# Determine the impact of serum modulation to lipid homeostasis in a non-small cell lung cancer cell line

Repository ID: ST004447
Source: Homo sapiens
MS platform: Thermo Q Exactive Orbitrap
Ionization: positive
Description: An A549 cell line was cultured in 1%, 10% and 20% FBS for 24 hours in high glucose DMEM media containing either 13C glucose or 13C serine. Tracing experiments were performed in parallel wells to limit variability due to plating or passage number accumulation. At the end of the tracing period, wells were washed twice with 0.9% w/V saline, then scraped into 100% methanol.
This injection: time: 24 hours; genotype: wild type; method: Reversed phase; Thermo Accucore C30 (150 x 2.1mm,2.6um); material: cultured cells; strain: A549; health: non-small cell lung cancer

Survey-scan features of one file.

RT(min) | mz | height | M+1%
25.34 | 891.860 | 6.2e6 | 60
25.34 | 889.854 | 5.2e6 | 70
25.34 | 690.618 | 1.2e7 | 50
25.34 | 881.827 | 7.5e6 | 58
25.34 | 895.873 | 4.3e6 | 47
25.34 | 887.847 | 3.4e6 | 77
25.34 | 878.817 | 3.1e6 | 59
25.34 | 899.887 | 2.4e6 | 59
25.34 | 885.840 | 2.3e6 | 79
25.34 | 903.900 | 1.9e6 | 52
25.35 | 369.351 | 4.2e6 | 28
25.41 | 865.845 | 1.7e6 | 59
25.41 | 873.872 | 1.5e6 | 57
25.41 | 863.838 | 1.4e6 | 64
25.42 | 869.858 | 1.5e6 | 59
25.42 | 877.885 | 1.3e6 | 53
25.43 | 716.634 | 8.0e6 | 55
25.43 | 852.801 | 2.4e6 | 54
25.43 | 855.811 | 1.3e6 | 55
25.57 | 742.650 | 4.8e6 | 53
25.80 | 647.646 | 2.3e6 | 42
25.86 | 640.603 | 4.9e6 | 44
25.90 | 369.351 | 5.2e6 | 29
25.95 | 666.618 | 8.3e6 | 50
25.97 | 699.678 | 5.9e6 | 49
25.97 | 376.395 | 1.8e6 | 28
26.02 | 692.634 | 2.2e6 | 43
26.06 | 725.693 | 3.2e6 | 52
26.11 | 718.649 | 2.7e6 | 46
26.15 | 909.859 | 1.4e6 | 60
26.24 | 880.833 | 1.3e6 | 54
26.33 | 654.618 | 1.5e6 | 43
26.43 | 772.687 | 2.3e6 | 42
26.43 | 770.681 | 2.0e6 | 56
26.76 | 675.677 | 3.0e6 | 47
26.76 | 376.395 | 1.4e6 | 28
26.82 | 673.588 | 2.0e6 | 45
26.83 | 668.634 | 2.3e7 | 50
26.83 | 369.351 | 1.3e7 | 30
26.83 | 1319.234 | 5.7e6 | 102
27.07 | 642.618 | 3.9e6 | 42
27.07 | 1267.202 | 1.2e6 | 100
27.83 | 696.665 | 1.3e6 | 47
29.49 | 321.173 | 1.9e6 | -
29.50 | 392.191 | 5.1e6 | -
29.50 | 338.341 | 2.9e6 | -
30.33 | 641.320 | 1.3e6 | -
32.16 | 514.286 | 2.4e6 | -
32.17 | 570.301 | 4.5e6 | -
33.39 | 320.170 | 1.2e7 | -
34.28 | 239.105 | 9.7e6 | -
34.38 | 261.087 | 2.4e6 | -
34.43 | 283.069 | 2.2e6 | -
34.46 | 255.100 | 1.4e6 | -
34.57 | 325.125 | 3.7e6 | -
34.57 | 397.146 | 1.3e6 | 17
34.80 | 574.254 | 1.4e6 | -
34.85 | 573.251 | 5.5e6 | -
34.85 | 589.225 | 1.6e6 | 23
